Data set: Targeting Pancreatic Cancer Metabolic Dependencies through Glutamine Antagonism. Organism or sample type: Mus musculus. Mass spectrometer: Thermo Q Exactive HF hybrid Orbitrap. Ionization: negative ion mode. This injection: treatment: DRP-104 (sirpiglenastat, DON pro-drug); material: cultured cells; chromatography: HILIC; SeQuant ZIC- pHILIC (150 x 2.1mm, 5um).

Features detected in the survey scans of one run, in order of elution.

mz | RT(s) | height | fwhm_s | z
398.790 | 1548 | 6.9e4 | 37 | -
91.005 | 1548 | 6.1e4 | 13 | -
127.983 | 1548 | 2.8e4 | 14 | -
182.930 | 1549 | 3.0e4 | 33 | -
166.014 | 1549 | 2.6e4 | 14 | -
222.884 | 1551 | 4.0e4 | 42 | -
94.997 | 1555 | 8.2e4 | 13 | -
480.736 | 1555 | 4.0e4 | 35 | -
96.002 | 1555 | 3.6e4 | 7 | -
72.980 | 1555 | 3.1e4 | 19 | -
278.851 | 1555 | 2.9e4 | 37 | -
121.841 | 1555 | 2.7e4 | 21 | -
139.974 | 1557 | 1.9e5 | 22 | -
496.710 | 1558 | 4.1e4 | 28 | -
430.738 | 1558 | 3.5e4 | 19 | -
77.968 | 1558 | 3.2e4 | 13 | -
294.825 | 1558 | 2.8e4 | 24 | -
198.904 | 1559 | 1.1e5 | 19 | -
238.858 | 1559 | 9.0e4 | 25 | -
74.967 | 1559 | 6.8e4 | 22 | -
292.827 | 1561 | 1.3e5 | 23 | -
374.772 | 1561 | 9.4e4 | 21 | -
91.036 | 1561 | 6.7e4 | 27 | -
360.796 | 1561 | 3.1e4 | 30 | -
336.816 | 1562 | 2.9e4 | 24 | -
116.981 | 1563 | 6.8e4 | 12 | -
116.936 | 1563 | 5.8e4 | 15 | -
95.968 | 1563 | 3.1e4 | 15 | -
414.765 | 1565 | 7.2e4 | 28 | -
276.853 | 1566 | 1.9e5 | 37 | -
72.957 | 1566 | 3.2e4 | 14 | -
358.798 | 1567 | 1.3e5 | 32 | -
94.963 | 1567 | 9.8e4 | 12 | -
91.037 | 1569 | 5.2e4 | 14 | -
127.983 | 1569 | 2.7e4 | 11 | -
166.015 | 1569 | 2.6e4 | 11 | -
95.979 | 1570 | 1.8e5 | 29 | -
121.841 | 1571 | 2.6e4 | 14 | -
94.996 | 1576 | 1.2e5 | 21 | -
91.036 | 1576 | 6.2e4 | 15 | -
166.092 | 1576 | 3.0e4 | 15 | -
76.981 | 1576 | 2.7e4 | 34 | -
154.915 | 1577 | 2.8e4 | 5 | -
382.817 | 1578 | 5.7e4 | 16 | -
77.968 | 1578 | 3.5e4 | 25 | -
326.851 | 1581 | 1.1e5 | 18 | -
178.933 | 1582 | 1.4e5 | 26 | -
91.005 | 1582 | 5.7e4 | 16 | -
77.968 | 1582 | 3.9e4 | 12 | -
448.788 | 1582 | 3.6e4 | 14 | -
127.982 | 1582 | 3.1e4 | 16 | -
166.014 | 1582 | 3.1e4 | 16 | -
139.006 | 1584 | 7.5e4 | 12 | -
167.057 | 1584 | 3.1e4 | 19 | -
366.843 | 1585 | 5.4e4 | 22 | -
165.018 | 1587 | 4.0e4 | 23 | -
168.049 | 1588 | 3.0e4 | 39 | -
94.996 | 1589 | 1.2e5 | 25 | -
139.006 | 1589 | 7.9e4 | 10 | -
350.869 | 1589 | 6.4e4 | 39 | -
91.037 | 1589 | 6.0e4 | 7 | -
432.814 | 1589 | 3.5e4 | 19 | -
166.092 | 1589 | 3.2e4 | 22 | -
91.005 | 1591 | 4.4e4 | 7 | -
77.968 | 1592 | 4.6e4 | 5 | -
165.018 | 1592 | 4.3e4 | 21 | -
77.968 | 1592 | 2.8e4 | 8 | -
94.963 | 1593 | 1.2e5 | 11 | -
126.904 | 1593 | 1.2e5 | 125 | -
310.877 | 1593 | 1.1e5 | 33 | -
91.005 | 1595 | 5.9e4 | 13 | -
172.917 | 1595 | 3.8e4 | 8 | -
127.983 | 1595 | 3.3e4 | 8 | -
166.015 | 1595 | 3.1e4 | 8 | -
77.969 | 1595 | 2.8e4 | 6 | -
76.957 | 1595 | 2.7e4 | 8 | -
114.935 | 1598 | 1.4e5 | 15 | -
128.035 | 1599 | 3.2e4 | 51 | -
416.841 | 1600 | 3.2e4 | 33 | -
167.057 | 1600 | 2.9e4 | 39 | -
166.014 | 1600 | 2.7e4 | 8 | -
76.981 | 1602 | 3.0e4 | 18 | -
172.917 | 1606 | 4.1e4 | 10 | -
77.968 | 1606 | 3.4e4 | 17 | -
125.899 | 1607 | 7.8e4 | 26 | -
91.037 | 1607 | 5.9e4 | 19 | -
121.841 | 1607 | 2.6e4 | 17 | -
114.935 | 1610 | 1.4e5 | 17 | -
172.998 | 1610 | 4.1e4 | 18 | -
172.915 | 1610 | 4.0e4 | 6 | -
94.963 | 1611 | 1.2e5 | 14 | -
155.946 | 1613 | 4.2e4 | 57 | -
77.968 | 1613 | 2.6e4 | 8 | -
127.983 | 1614 | 3.1e4 | 19 | -
77.969 | 1616 | 3.0e4 | 8 | -
94.963 | 1617 | 1.2e5 | 10 | -
91.005 | 1619 | 5.9e4 | 10 | -
172.916 | 1619 | 4.1e4 | 10 | -
178.933 | 1619 | 4.0e4 | 56 | -
166.015 | 1619 | 3.1e4 | 11 | -
76.957 | 1619 | 2.8e4 | 11 | -
77.968 | 1620 | 3.4e4 | 11 | -
172.999 | 1621 | 4.1e4 | 19 | -
94.962 | 1623 | 9.7e4 | 5 | -
94.996 | 1624 | 9.7e4 | 8 | -
140.977 | 1625 | 3.7e4 | 65 | -
114.935 | 1628 | 1.2e5 | 7 | -
94.963 | 1629 | 1.1e5 | 7 | -
94.997 | 1629 | 8.6e4 | 4 | -
91.005 | 1629 | 6.0e4 | 7 | -
172.916 | 1629 | 4.1e4 | 7 | -
166.015 | 1629 | 3.1e4 | 15 | -
127.983 | 1629 | 2.9e4 | 7 | -
76.957 | 1629 | 2.7e4 | 15 | -
77.968 | 1634 | 3.3e4 | 18 | -
78.958 | 1636 | 1.2e5 | 184 | -
128.035 | 1636 | 3.0e4 | 40 | -
114.935 | 1638 | 1.2e5 | 12 | -
94.963 | 1638 | 1.2e5 | 8 | -
91.005 | 1638 | 6.1e4 | 7 | -
135.970 | 1638 | 4.6e4 | 112 | -
172.915 | 1638 | 4.3e4 | 7 | -
127.982 | 1638 | 3.0e4 | 7 | -
94.963 | 1639 | 1.0e5 | 10 | -
166.014 | 1639 | 2.8e4 | 8 | -
94.996 | 1640 | 1.2e5 | 10 | -
91.036 | 1640 | 6.4e4 | 8 | -
165.019 | 1640 | 5.7e4 | 48 | 1
172.998 | 1640 | 4.4e4 | 8 | -
166.092 | 1640 | 3.2e4 | 8 | -
76.981 | 1640 | 3.1e4 | 14 | -
121.842 | 1640 | 2.8e4 | 20 | -
139.006 | 1642 | 1.1e5 | 48 | -
114.935 | 1644 | 1.1e5 | 10 | -
121.028 | 1644 | 3.7e4 | 116 | -
155.946 | 1647 | 3.3e4 | 60 | -
135.029 | 1647 | 3.0e4 | 150 | -
76.981 | 1647 | 2.9e4 | 22 | -
91.037 | 1649 | 6.2e4 | 22 | -
172.999 | 1649 | 4.5e4 | 15 | -
166.092 | 1649 | 3.1e4 | 23 | -
165.019 | 1650 | 5.7e4 | 85 | -
94.996 | 1653 | 1.2e5 | 16 | -
77.968 | 1653 | 4.2e4 | 14 | 1
114.935 | 1654 | 1.2e5 | 8 | -
94.963 | 1655 | 1.2e5 | 22 | -
139.006 | 1657 | 8.8e4 | 16 | -
172.997 | 1657 | 3.5e4 | 14 | -
91.005 | 1661 | 5.9e4 | 12 | -
172.915 | 1661 | 4.3e4 | 19 | -
77.968 | 1661 | 3.5e4 | 7 | -
127.982 | 1661 | 3.0e4 | 19 | -
114.935 | 1664 | 1.3e5 | 21 | -
94.996 | 1668 | 1.2e5 | 17 | -
172.999 | 1668 | 4.7e4 | 17 | -
94.963 | 1669 | 1.0e5 | 14 | -
91.037 | 1669 | 5.9e4 | 12 | -
166.093 | 1669 | 3.0e4 | 17 | -
91.005 | 1670 | 6.3e4 | 15 | -
172.917 | 1670 | 4.9e4 | 21 | -
127.983 | 1670 | 3.2e4 | 21 | -
140.977 | 1670 | 3.2e4 | 61 | -
168.049 | 1672 | 2.7e4 | 15 | -
155.946 | 1675 | 3.5e4 | 36 | -
172.998 | 1676 | 4.9e4 | 18 | -
166.092 | 1676 | 3.2e4 | 10 | -
76.981 | 1676 | 3.2e4 | 28 | -
94.963 | 1679 | 1.3e5 | 25 | -
77.968 | 1679 | 3.4e4 | 21 | -
94.997 | 1682 | 1.1e5 | 8 | -
125.899 | 1682 | 7.5e4 | 44 | -
91.037 | 1682 | 5.9e4 | 18 | -
172.999 | 1682 | 4.2e4 | 18 | -
94.996 | 1683 | 1.3e5 | 17 | -
139.006 | 1684 | 1.1e5 | 36 | -
114.935 | 1687 | 1.2e5 | 25 | -
91.036 | 1687 | 6.6e4 | 20 | -
120.971 | 1687 | 5.1e4 | 114 | -
128.035 | 1687 | 3.2e4 | 52 | -
94.996 | 1688 | 1.3e5 | 7 | -
166.092 | 1688 | 3.3e4 | 14 | -
77.968 | 1690 | 3.1e4 | 17 | -
155.946 | 1691 | 3.4e4 | 18 | -
154.959 | 1693 | 2.8e4 | 32 | -
166.015 | 1694 | 3.2e4 | 5 | -
167.057 | 1694 | 3.1e4 | 30 | -
76.957 | 1694 | 2.7e4 | 5 | -
121.028 | 1697 | 3.4e4 | 22 | -
166.014 | 1700 | 3.3e4 | 25 | -
77.968 | 1702 | 3.3e4 | 14 | 1
94.963 | 1708 | 1.2e5 | 26 | -
91.005 | 1708 | 6.5e4 | 20 | -
172.915 | 1708 | 4.3e4 | 25 | -
127.982 | 1708 | 3.0e4 | 27 | -
76.957 | 1708 | 2.7e4 | 23 | -
121.842 | 1708 | 2.7e4 | 20 | -
121.028 | 1712 | 3.4e4 | 37 | -
168.049 | 1712 | 3.0e4 | 52 | -
77.968 | 1712 | 2.9e4 | 14 | -
154.958 | 1713 | 3.6e4 | 97 | -
